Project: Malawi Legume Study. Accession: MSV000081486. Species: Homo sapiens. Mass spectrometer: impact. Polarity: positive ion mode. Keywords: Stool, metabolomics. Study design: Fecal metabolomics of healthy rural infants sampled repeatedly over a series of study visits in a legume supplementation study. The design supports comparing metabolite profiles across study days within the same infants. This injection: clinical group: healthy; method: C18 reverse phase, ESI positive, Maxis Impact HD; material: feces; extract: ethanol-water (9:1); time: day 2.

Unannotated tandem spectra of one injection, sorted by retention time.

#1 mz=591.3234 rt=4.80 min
180.1039	13;
211.1245	7;
303.1696	14;
343.1632	100;
344.1682	23;
345.1759	6;
406.1975	5;
411.2057	4;
421.2325	5;
464.2142	11;
465.2146	6;
465.2488	5;
466.2326	10;
467.2415	16;
468.2529	10;
513.2219	6;
534.5330	4;
589.3057	22;
591.3188	58

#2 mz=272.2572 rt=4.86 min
81.0671	17;
85.0262	6;
124.1087	6;
150.1367	9;
158.1109	8;
175.1216	8;
183.1775	6;
201.0064	8;
202.0307	8;
212.2345	6;
217.1305	10;
222.1294	8;
223.8632	9;
224.2419	28;
236.2383	10;
237.2369	8;
240.1090	9;
240.1582	27;
242.0503	7;
243.0650	11;
243.1746	7;
247.0824	9;
249.1019	6;
253.1438	9;
254.0831	9;
254.2121	13;
254.2478	100;
255.2492	28;
255.7736	5;
256.2542	9;
272.2600	17

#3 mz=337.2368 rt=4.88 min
80.0169	6;
85.0291	4;
138.0906	7;
142.0174	8;
166.0858	6;
169.0245	7;
175.0327	7;
176.0982	6;
184.1241	7;
186.1388	5;
206.0745	7;
206.9409	5;
237.0314	6;
238.1626	7;
245.0724	5;
246.1545	5;
249.1573	6;
266.0256	6;
269.1366	9;
273.0608	5;
293.0937	7;
294.2081	5;
297.0689	8;
306.1384	8;
307.7177	5;
310.9310	5;
318.1586	5;
319.2292	10;
324.1487	8;
325.2053	5;
325.7013	5;
331.2126	5;
331.9343	7;
335.2079	6;
337.2398	100

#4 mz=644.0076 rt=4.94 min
152.0747	7;
162.0585	6;
202.1440	7;
207.0635	7;
213.9743	8;
259.1819	7;
266.1594	8;
285.2338	6;
287.9369	7;
288.1438	13;
300.1280	7;
301.1236	8;
334.1409	6;
351.1538	7;
383.0161	7;
392.0926	9;
401.1514	9;
407.0752	10;
418.8658	7;
419.1972	7;
494.6882	7;
512.6157	6;
521.1240	7;
523.8051	6;
542.1838	8;
548.1499	7;
559.5822	9;
560.2728	6;
570.5380	6;
576.0060	6;
577.4437	7;
577.5021	6;
620.3558	9;
640.4608	10;
640.7204	8;
644.0162	100

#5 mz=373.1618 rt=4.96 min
94.0294	48;
122.0214	20;
171.1173	46;
177.0290	27;
200.1510	25;
212.9141	22;
231.9379	22;
247.9327	29;
285.1343	26;
289.8990	25;
293.0754	28;
296.9128	25;
302.9465	34;
307.6870	22;
315.1919	21;
317.9857	28;
323.0128	21;
325.1739	23;
337.2556	25;
338.0078	39;
339.0095	38;
343.0518	23;
348.9041	31;
348.9533	24;
349.0047	64;
354.3000	21;
355.2647	100;
356.0118	27;
357.2806	41;
360.0119	42;
362.6997	32;
364.1319	29

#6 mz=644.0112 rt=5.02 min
86.0972	8;
119.0842	10;
153.0788	12;
166.0802	16;
172.9433	8;
190.9302	10;
213.9636	8;
224.0295	7;
229.0622	7;
232.9838	9;
263.2101	11;
289.1560	10;
290.1061	9;
291.1591	7;
307.2107	10;
322.1636	7;
323.1145	13;
324.0995	9;
343.1712	7;
372.0916	8;
407.9088	8;
419.2840	9;
448.7867	8;
495.1668	8;
496.9983	8;
509.2390	9;
515.5447	8;
526.1932	10;
575.3538	8;
576.2759	16;
591.5270	10;
605.6561	8;
612.9735	7;
628.4024	8;
641.0004	8;
644.0130	100

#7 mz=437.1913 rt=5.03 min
81.0705	6;
103.9830	6;
107.0802	6;
119.0878	6;
121.0406	5;
122.0584	4;
156.0766	4;
167.0832	6;
178.0226	5;
204.9351	4;
229.1160	4;
243.1406	4;
252.1141	5;
279.9148	4;
283.1095	4;
293.1342	4;
305.0305	7;
310.1633	5;
323.1871	5;
339.2244	4;
342.1085	5;
360.1183	5;
372.0121	7;
375.1671	5;
377.2159	7;
381.3303	5;
382.3018	5;
383.3307	5;
388.1243	5;
394.0042	4;
401.3004	15;
402.9923	6;
404.4830	5;
424.1859	8;
434.7213	5;
437.1926	100

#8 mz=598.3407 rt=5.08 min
159.1107	9;
162.0573	35;
163.0627	13;
166.0813	8;
190.0201	10;
190.0511	18;
199.0201	8;
208.0625	100;
211.0720	8;
225.0522	13;
245.1416	8;
249.1834	8;
255.1457	8;
281.2744	11;
285.1195	9;
299.1402	8;
301.1189	9;
310.1410	8;
319.0990	8;
355.2652	35;
355.9779	11;
359.0448	12;
404.9222	10;
438.2011	14;
438.9508	10;
457.2720	9;
461.7574	9;
463.1988	11;
479.1206	9;
522.2637	10;
576.6566	16;
583.7853	10;
595.2477	9;
595.2903	10;
596.3762	14;
596.5507	10

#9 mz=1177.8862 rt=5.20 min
357.2792	100;
358.2823	27;
375.2892	11;
785.5928	33;
786.5958	18;
787.6031	5

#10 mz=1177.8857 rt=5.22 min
357.2794	100;
358.2826	23;
359.2863	5;
375.2911	11;
376.2959	5;
785.5950	30;
786.5958	18

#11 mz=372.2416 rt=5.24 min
81.0659	6;
121.1031	5;
126.0580	5;
131.0804	5;
132.0097	8;
133.0997	8;
135.1205	7;
145.0012	7;
163.1464	9;
165.0060	6;
175.1467	21;
189.1654	6;
195.1387	9;
207.1371	10;
215.1558	9;
236.9438	5;
241.1990	5;
247.1685	6;
247.9294	8;
248.9833	7;
251.1578	9;
275.1973	8;
310.1694	6;
321.2646	5;
325.2003	10;
326.9998	5;
331.9131	5;
332.0200	8;
339.0179	5;
340.6653	5;
356.2156	26;
357.2174	19;
357.2799	48;
370.2096	12;
370.2961	11;
372.2419	100

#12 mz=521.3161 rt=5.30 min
100.1092	6;
103.0198	11;
211.0561	8;
219.1042	10;
252.9451	6;
255.1474	6;
262.8696	8;
270.0084	6;
310.1759	6;
313.8910	6;
323.9499	13;
342.1687	6;
348.3370	6;
349.9230	6;
366.3051	7;
395.1747	6;
403.2493	6;
413.7482	7;
421.2446	6;
439.2864	13;
443.2929	9;
444.7462	6;
453.2613	8;
456.8214	8;
457.3021	29;
458.3010	10;
459.3524	15;
475.3030	46;
475.5814	8;
484.3277	7;
485.2272	9;
485.2891	7;
494.3256	8;
505.2680	8;
518.3452	14;
521.3149	100

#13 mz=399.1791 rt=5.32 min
79.0529	5;
99.0798	5;
109.0984	7;
119.0862	6;
121.1018	7;
128.0452	5;
133.1039	8;
137.1338	5;
141.1286	6;
147.1176	7;
149.1353	9;
161.1300	5;
163.1452	8;
173.1318	6;
187.1532	5;
189.1623	6;
201.1653	12;
203.1777	5;
213.1575	6;
215.1823	9;
219.1775	5;
239.0721	6;
266.1070	5;
274.1719	5;
281.2291	5;
283.2463	7;
298.2517	5;
348.9485	6;
365.3156	10;
366.3278	5;
367.9992	5;
381.2778	9;
383.0475	5;
383.3299	100;
384.3332	10;
399.1808	69

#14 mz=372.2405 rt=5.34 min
90.0578	5;
100.0783	6;
131.0835	4;
163.1074	5;
175.1114	6;
175.1386	4;
180.1720	5;
183.9543	5;
192.0261	4;
247.9341	6;
256.0707	6;
264.2666	6;
265.0284	5;
267.9471	5;
268.2654	10;
303.6689	4;
309.9463	4;
314.0218	7;
317.9921	6;
327.1786	9;
328.9940	5;
337.2603	8;
340.0012	7;
340.2000	6;
341.0031	6;
349.1694	5;
352.6794	6;
355.2594	7;
356.2102	45;
357.2136	15;
357.2863	11;
359.0033	5;
370.1883	6;
370.2872	7;
370.3060	7;
372.2426	100

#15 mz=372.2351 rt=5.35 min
132.0147	26;
133.0979	28;
143.0082	35;
158.9957	41;
177.9825	27;
193.1924	27;
196.1301	27;
197.1290	35;
238.7859	30;
243.9371	40;
247.9298	30;
259.1203	28;
264.1689	43;
264.2713	47;
265.1393	33;
268.2430	33;
269.2726	37;
269.9513	31;
285.9532	47;
310.1769	43;
310.8203	28;
312.2025	27;
316.9041	33;
324.2088	28;
328.1844	47;
328.8509	34;
355.2611	98;
356.2115	100;
357.2206	85;
357.2776	61;
360.0125	27;
366.0920	29;
369.9910	33;
370.2055	100;
370.3002	59;
370.3398	99

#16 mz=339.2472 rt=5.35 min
112.9908	9;
117.9955	6;
124.9986	8;
131.0079	10;
133.1021	7;
136.9266	8;
194.9415	8;
203.1048	6;
226.8736	6;
232.9362	7;
245.0700	7;
247.1220	7;
253.9087	7;
263.0733	9;
264.1601	7;
266.1404	10;
276.2544	7;
277.8231	9;
279.0296	11;
279.2669	8;
283.2123	7;
300.1642	8;
305.2103	9;
306.0132	11;
307.1761	7;
312.1254	10;
323.2611	11;
325.1390	10;
329.1804	8;
329.7072	6;
331.2081	6;
336.8082	7;
337.1025	100;
337.2061	13;
337.2356	15;
337.6592	13

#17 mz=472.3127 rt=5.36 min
137.0254	75;
147.1129	61;
164.0658	59;
166.0842	52;
175.1273	52;
180.0391	52;
187.0176	52;
189.0443	64;
193.1608	52;
205.1310	73;
227.1807	68;
232.0984	57;
233.1954	95;
251.8198	55;
253.1799	57;
262.7695	52;
266.0709	73;
301.1788	59;
337.7607	61;
349.3141	66;
403.1930	73;
405.1667	100;
405.2350	66;
406.0666	61;
410.1348	55;
417.7219	86;
418.4858	64;
427.1784	52;
431.2916	73;
436.2267	77;
441.2026	68;
449.1138	64;
449.2405	68;
449.9513	59;
454.3287	52;
465.7118	57

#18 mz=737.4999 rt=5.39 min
85.9147	7;
151.1472	8;
175.1205	7;
184.0736	7;
253.1277	8;
258.0410	10;
261.1798	9;
279.1262	8;
283.1804	9;
287.0751	8;
320.1223	7;
335.2202	7;
358.1321	8;
388.2219	7;
389.1638	7;
389.2475	10;
418.8100	7;
428.2503	8;
454.2737	7;
455.2191	8;
463.1172	7;
503.4366	8;
504.0263	10;
523.9973	9;
525.1589	9;
525.3008	8;
533.3611	7;
589.9122	10;
595.2161	9;
598.2721	10;
631.1499	9;
673.0099	9;
679.5585	7;
701.0127	7;
701.8749	7;
737.5071	100

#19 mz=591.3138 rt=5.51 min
95.0880	7;
108.9196	7;
135.0095	8;
151.0631	6;
183.0678	7;
225.1151	6;
239.1875	7;
242.1323	8;
253.1286	7;
258.1239	6;
284.0556	6;
307.1525	9;
313.0739	6;
318.8633	7;
343.1672	100;
344.1668	25;
345.0434	8;
345.1775	7;
348.2031	7;
351.1768	6;
367.0300	8;
383.7185	12;
405.2194	6;
465.2175	14;
466.2306	9;
467.2381	8;
476.1777	6;
502.0767	7;
505.1691	8;
536.5759	10;
547.1712	6;
550.9811	6;
572.2897	6;
582.5621	6;
589.2964	36;
591.3206	42

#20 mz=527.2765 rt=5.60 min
106.0449	10;
109.1003	12;
118.9941	8;
121.1029	6;
142.9392	100;
144.9436	7;
155.0080	6;
185.0951	6;
195.0259	6;
195.0588	9;
208.1857	10;
212.9554	9;
222.1101	6;
229.1267	9;
249.0123	6;
256.0632	6;
285.2792	8;
318.1655	6;
332.0372	6;
334.2813	9;
341.3058	60;
374.1605	6;
385.1609	8;
393.9346	9;
420.1282	11;
421.2754	15;
422.3481	11;
428.2925	10;
450.7384	10;
461.0491	9;
481.5103	8;
483.4444	8;
484.9654	8;
493.5706	6;
505.9320	7;
525.4248	9

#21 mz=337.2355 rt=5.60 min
99.0262	11;
99.9835	14;
125.0388	9;
167.0862	9;
191.0237	10;
218.9383	8;
233.0773	8;
249.1953	7;
257.2286	8;
271.0266	8;
272.0458	14;
272.1083	10;
275.1245	15;
289.8603	9;
295.1731	16;
300.9833	7;
311.0936	8;
314.0590	7;
324.1404	10;
334.9149	9;
337.2378	100

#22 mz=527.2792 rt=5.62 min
126.9857	5;
142.9362	100;
144.9321	5;
154.9313	5;
159.1161	5;
161.1331	6;
162.9407	8;
207.1127	7;
242.9741	6;
245.0733	6;
253.1376	7;
256.1046	9;
260.0520	9;
279.1469	8;
308.9494	6;
322.9281	6;
332.0067	6;
336.0551	8;
339.3014	8;
341.3024	52;
368.2954	6;
369.0754	9;
421.2743	8;
423.3354	7;
428.8820	8;
466.7911	8;
468.2494	6;
483.7002	9;
485.2734	10;
486.6863	6;
487.2721	6;
499.3320	7;
506.2579	8;
509.3001	6;
525.2819	6;
527.2756	30

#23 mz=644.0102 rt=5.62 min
95.0835	8;
107.0822	8;
136.9200	26;
154.9303	13;
172.9456	17;
190.9563	48;
205.1998	11;
208.9647	10;
213.9651	28;
231.9780	8;
299.2179	10;
444.2402	11;
492.8831	8;
521.2653	17;
539.2172	18;
539.2684	92;
540.2792	33;
541.2577	9;
557.2853	100;
558.2873	30;
559.2892	13;
562.2879	14;
575.3278	12;
580.3293	13;
581.2968	10;
593.3060	15;
593.3530	8;
598.2604	23;
598.3065	32;
599.3073	14;
600.3403	10;
616.3203	21;
617.3225	13;
621.3293	31;
642.4589	10;
644.0029	27

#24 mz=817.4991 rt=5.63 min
121.1063	13;
147.1153	11;
161.1064	9;
163.1518	25;
184.0755	39;
222.1388	10;
231.0913	9;
244.2086	10;
254.1998	9;
261.0973	10;
283.1146	9;
307.2300	14;
317.1815	14;
335.1879	33;
353.1966	67;
354.1749	10;
354.2207	14;
356.2261	10;
368.3356	11;
425.3346	10;
433.1565	100;
435.1527	9;
450.9968	12;
464.0700	10;
464.2270	10;
479.6836	11;
503.1291	10;
522.2114	11;
529.2466	9;
560.2463	9;
564.4186	10;
573.9470	13;
667.0075	11;
736.4881	11;
760.3489	15;
817.4962	10

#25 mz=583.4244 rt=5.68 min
146.0610	4;
162.0550	4;
208.0651	7;
293.1793	14;
294.1797	6;
311.1882	64;
312.1969	8;
313.2017	4;
329.2010	99;
330.2038	14;
347.2095	40;
348.2137	10;
583.4246	100

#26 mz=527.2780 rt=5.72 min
117.0290	4;
142.9388	100;
144.9336	8;
148.0018	4;
149.1379	4;
159.1216	5;
173.0191	5;
255.2193	6;
305.1555	4;
341.3074	16;
343.1717	5;
449.9258	5;
493.2589	4;
505.2234	4

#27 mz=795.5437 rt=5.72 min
142.9331	5;
148.1202	4;
164.9229	4;
166.9136	4;
184.0711	4;
233.1288	6;
237.1830	4;
240.2654	4;
256.9803	4;
301.1596	4;
309.2991	4;
327.1305	6;
330.2087	4;
343.2143	5;
347.2214	5;
380.9816	4;
428.1720	5;
507.4512	4;
510.3560	5;
511.1523	5;
530.2811	4;
538.4716	5;
538.5158	9;
579.8170	4;
633.1951	4;
670.9911	4;
691.9151	5;
696.7671	4;
697.4886	4;
699.2679	4;
730.9885	4;
750.2050	6;
757.5751	6;
778.4355	5;
787.1532	5;
795.5423	100

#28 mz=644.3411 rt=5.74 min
136.9208	27;
154.9306	26;
158.1026	4;
161.1229	5;
172.9413	32;
173.1316	6;
177.9513	9;
190.9549	35;
195.9601	13;
213.9677	21;
224.8767	6;
231.9857	11;
331.1862	5;
361.2693	6;
367.3364	7;
439.1713	5;
459.3004	4;
521.2613	19;
522.2606	10;
539.2724	88;
540.2690	32;
541.2854	4;
557.2831	100;
558.2841	30;
559.2863	12;
575.3032	11;
580.2963	13;
581.2858	4;
595.3028	5;
598.3085	34;
599.3130	10;
601.9902	5;
616.3109	13;
617.3398	6;
618.3248	5;
621.3245	13

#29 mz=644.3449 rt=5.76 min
98.9884	5;
127.1477	6;
132.1092	5;
136.9210	30;
138.9203	5;
148.0068	5;
150.1409	5;
154.9348	25;
172.9447	33;
173.1314	5;
177.9523	11;
190.9546	37;
213.9675	18;
231.9796	7;
242.0170	5;
459.2976	5;
521.2575	8;
522.2495	6;
523.2651	8;
539.2750	69;
540.2722	27;
557.2013	5;
557.2823	100;
558.2902	30;
559.2866	15;
560.2810	6;
562.2975	5;
575.2968	10;
580.3022	11;
593.2964	7;
598.3097	19;
599.3183	23;
616.3291	11;
616.3701	7;
617.3181	12;
621.3211	17

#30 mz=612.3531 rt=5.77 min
122.0618	18;
140.0673	16;
142.9396	100;
149.1344	13;
172.9299	9;
188.0914	33;
192.1005	9;
224.0400	8;
242.0368	11;
244.8985	8;
250.0549	8;
267.1926	8;
276.8465	11;
315.0688	9;
337.0997	9;
350.1824	9;
355.0841	9;
355.9602	8;
366.0634	14;
367.3448	10;
390.2937	8;
403.0676	9;
404.9365	8;
527.2759	23;
528.3049	32;
529.3141	10;
534.3103	11;
541.3878	8;
546.2966	11;
557.2934	9;
567.2637	13;
569.2612	8;
576.3256	13;
592.1235	11;
594.3578	9;
612.3508	27

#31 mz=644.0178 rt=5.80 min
136.9232	23;
147.1151	5;
154.9321	39;
164.9193	5;
172.9404	24;
190.9545	46;
195.9623	19;
208.9669	8;
213.9706	32;
231.9801	8;
317.0671	6;
521.2549	11;
522.2648	5;
539.2689	100;
540.2736	18;
541.2730	8;
556.3013	4;
557.2833	100;
558.2421	5;
558.2859	34;
559.2819	14;
575.3019	6;
580.2435	5;
580.2988	12;
581.2906	6;
593.3033	21;
598.2538	9;
598.3122	40;
599.3172	11;
601.3004	6;
616.3181	17;
617.3170	7;
621.2590	5;
621.3348	9;
622.3242	13;
639.3571	7

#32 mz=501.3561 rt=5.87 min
97.1019	13;
135.1061	5;
198.0461	7;
203.1803	5;
213.1329	5;
227.0157	5;
233.0248	4;
307.2685	6;
308.2479	5;
308.9114	5;
313.0067	6;
314.2776	10;
327.2996	5;
347.2493	6;
361.2064	5;
379.1172	8;
393.3053	6;
396.2258	5;
403.0851	5;
422.1641	8;
427.1124	6;
433.1313	7;
434.9156	5;
447.2502	5;
449.2185	5;
457.2255	9;
458.1594	9;
459.1560	5;
469.0632	11;
475.1342	5;
476.5081	5;
483.1922	6;
498.9437	7;
499.3249	17;
499.3658	5;
501.3539	100

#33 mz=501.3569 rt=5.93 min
84.0786	8;
85.0830	10;
134.9274	7;
153.0971	6;
155.0674	6;
173.0786	7;
173.1331	7;
184.0696	11;
184.0976	8;
186.0771	10;
217.0613	11;
242.1337	9;
244.0547	7;
252.9608	8;
254.9507	10;
266.0403	6;
285.0740	7;
313.2793	11;
317.2129	7;
336.8638	7;
394.6921	10;
414.0284	8;
427.2727	11;
434.7925	8;
437.7840	8;
447.7400	13;
450.9973	8;
463.3596	7;
464.5192	9;
474.2201	8;
483.3139	15;
484.3029	7;
498.3965	14;
499.3360	12;
499.3744	23;
501.3538	100

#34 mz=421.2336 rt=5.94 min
86.0961	3;
110.0704	1;
122.0684	1;
139.0915	1;
146.9803	8;
165.0657	2;
177.1233	1;
177.1682	2;
184.9451	2;
203.0435	2;
219.0238	1;
221.0542	5;
254.9878	2;
261.1028	1;
271.1625	1;
297.1544	2;
321.1027	1;
321.1450	11;
330.0229	1;
337.6776	1;
339.2229	2;
346.9668	2;
352.1884	2;
358.0757	2;
384.1844	2;
384.3285	2;
388.7328	1;
390.1226	2;
397.9553	2;
398.0137	2;
403.2855	2;
416.2144	1;
419.1933	2;
419.2920	1;
419.3625	2;
421.2321	100

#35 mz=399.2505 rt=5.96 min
83.0473	8;
83.0835	7;
85.0266	14;
101.0765	7;
101.0978	37;
111.0844	13;
115.9607	7;
119.0838	19;
120.0685	7;
121.0812	7;
123.1129	9;
134.0114	10;
134.0687	8;
143.0157	11;
168.0311	7;
199.0730	87;
201.0246	7;
201.1667	8;
215.0073	8;
240.1188	7;
241.1821	7;
243.0890	8;
245.1183	7;
255.1354	7;
264.2415	10;
298.1571	13;
299.0693	10;
299.1173	13;
299.1596	100;
300.1596	14;
337.2013	13;
355.2124	21;
356.2297	19;
381.3236	12;
397.2918	64;
399.2476	93

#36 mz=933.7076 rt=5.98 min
243.0899	6;
261.1013	7;
319.1955	8;
337.2057	48;
338.2089	9;
343.2229	11;
355.2161	99;
356.2202	20;
373.2262	10;
635.4565	100;
636.4605	38;
637.4611	9

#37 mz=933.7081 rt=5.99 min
243.0915	5;
261.1010	8;
319.1965	8;
337.2056	48;
338.2085	9;
343.2235	7;
355.2160	94;
356.2191	18;
373.2262	10;
635.4565	100;
636.4593	36;
637.4621	10

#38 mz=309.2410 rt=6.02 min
81.0694	8;
85.1043	11;
86.0950	13;
93.0685	7;
95.0164	7;
105.0662	13;
133.0633	7;
140.0305	10;
145.1053	7;
149.1251	13;
157.0995	9;
158.1111	7;
163.0590	8;
164.9809	11;
169.0824	8;
171.0562	7;
171.1342	8;
187.1439	6;
195.0521	10;
202.8714	6;
221.1929	7;
222.9508	9;
234.2271	7;
251.2350	18;
266.0329	7;
268.0417	7;
269.2464	9;
270.2621	8;
275.9022	9;
276.1763	7;
280.2916	6;
287.0433	5;
294.2365	11;
307.1035	7;
309.2401	100

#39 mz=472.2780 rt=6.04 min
83.0864	4;
85.0297	14;
92.0601	6;
99.0403	4;
105.0610	4;
117.0708	10;
121.0974	7;
131.0862	4;
132.0851	5;
145.1073	6;
154.0776	5;
157.0493	5;
159.0142	5;
175.1555	5;
177.2143	4;
229.1943	4;
235.1735	5;
247.1790	4;
338.1191	4;
395.1725	5;
411.2589	8;
412.2592	7;
429.2448	4;
444.1030	5;
466.6562	4;
470.2449	6;
470.3282	100;
472.2723	24

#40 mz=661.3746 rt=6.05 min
177.0098	7;
187.1148	10;
206.9239	7;
213.0254	7;
229.1591	17;
230.1609	8;
241.0389	7;
249.1189	8;
254.9722	7;
261.0985	7;
287.0385	7;
322.1523	8;
334.9854	7;
344.1759	7;
365.1959	8;
407.0778	9;
415.1836	10;
447.2161	7;
450.3056	6;
458.9103	7;
472.0153	8;
499.6649	7;
513.4775	7;
523.4929	8;
537.2606	10;
567.8167	8;
579.2906	9;
582.6207	6;
609.0745	6;
612.2054	8;
615.2677	6;
618.9649	7;
619.3303	6;
640.5617	7;
659.4708	7;
661.3799	100
